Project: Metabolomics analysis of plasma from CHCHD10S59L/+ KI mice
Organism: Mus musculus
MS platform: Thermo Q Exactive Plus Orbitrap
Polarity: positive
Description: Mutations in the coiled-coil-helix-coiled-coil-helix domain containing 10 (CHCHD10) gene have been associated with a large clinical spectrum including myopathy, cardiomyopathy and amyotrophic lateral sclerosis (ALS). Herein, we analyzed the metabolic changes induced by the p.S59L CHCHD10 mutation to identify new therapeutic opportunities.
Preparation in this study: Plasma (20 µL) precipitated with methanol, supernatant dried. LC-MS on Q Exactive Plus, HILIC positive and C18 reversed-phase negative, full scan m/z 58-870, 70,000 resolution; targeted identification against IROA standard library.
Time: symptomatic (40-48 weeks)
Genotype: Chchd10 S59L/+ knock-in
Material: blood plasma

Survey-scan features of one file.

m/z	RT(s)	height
88.040	1075	4.5e5
132.066	1075	1.4e6
86.061	1075	7.7e5
102.055	1075	7.3e5
147.085	1075	4.4e5
114.092	1076	6.0e5
247.093	1076	6.0e5
132.066	1077	1.4e6
102.055	1077	8.3e5
74.061	1077	4.8e5
295.103	1078	1.5e6
114.092	1078	6.0e5
74.097	1078	6.8e5
263.088	1079	7.2e5
638.102	1079	5.2e5
119.090	1079	8.3e5
60.045	1079	4.9e5
177.087	1079	2.6e6
61.041	1080	8.7e5
132.066	1080	1.3e6
74.061	1081	5.1e5
551.323	1081	3.7e5
132.066	1082	1.4e6
189.087	1082	9.2e5
271.141	1082	8.4e5
102.055	1082	8.0e5
74.097	1082	6.7e5
100.076	1082	6.6e5
203.103	1082	3.9e5
74.061	1083	4.8e5
119.090	1083	5.7e5
132.066	1084	1.3e6
88.040	1084	4.4e5
74.097	1085	7.4e5
114.092	1085	6.8e5
296.259	1085	4.3e5
61.041	1085	1.0e6
102.055	1085	8.3e5
100.076	1085	7.6e5
120.102	1085	6.6e5
88.040	1085	5.2e5
285.157	1086	3.9e5
60.045	1087	5.8e5
217.082	1087	4.9e5
74.061	1087	5.8e5
122.097	1088	6.7e5
224.129	1089	1.9e6
100.076	1090	6.6e5
112.076	1091	7.8e5
347.017	1091	7.7e5
102.055	1091	7.5e5
74.061	1091	5.6e5
132.066	1092	1.1e6
88.040	1092	4.3e5
74.061	1093	5.2e5
151.626	1095	8.6e5
102.055	1095	6.8e5
114.055	1096	5.8e5
132.066	1096	9.6e5
74.061	1097	5.4e5
286.104	1097	4.4e5
104.071	1098	3.6e5
74.061	1098	6.1e5
205.082	1098	1.1e6
132.066	1099	9.3e5
102.055	1100	5.7e5
60.045	1100	6.1e5
132.066	1101	8.8e5
122.097	1102	3.7e5
132.066	1104	8.4e5
74.061	1104	5.5e5
102.056	1104	5.7e5
114.092	1105	6.3e5
132.066	1106	8.4e5
102.056	1108	6.1e5
74.061	1110	5.5e5
84.045	1112	4.4e5
132.066	1112	7.8e5
122.061	1113	4.0e5
119.090	1114	3.8e5
102.055	1114	5.1e5
84.045	1114	4.2e5
74.061	1116	5.9e5
102.056	1117	4.8e5
141.959	1118	7.5e5
60.045	1118	5.8e5
141.959	1119	6.4e5
84.045	1120	4.5e5
74.061	1122	6.1e5
104.071	1122	3.9e5
81.071	1122	3.6e5
102.056	1124	5.2e5
74.061	1124	6.2e5
102.056	1125	4.4e5
74.061	1126	6.2e5
84.045	1126	4.6e5
132.066	1127	6.9e5
102.056	1127	5.1e5
74.061	1128	6.4e5
132.066	1129	7.1e5
81.071	1132	4.1e5
74.061	1133	6.7e5
84.045	1134	5.4e5
74.061	1136	6.7e5
102.056	1137	4.6e5
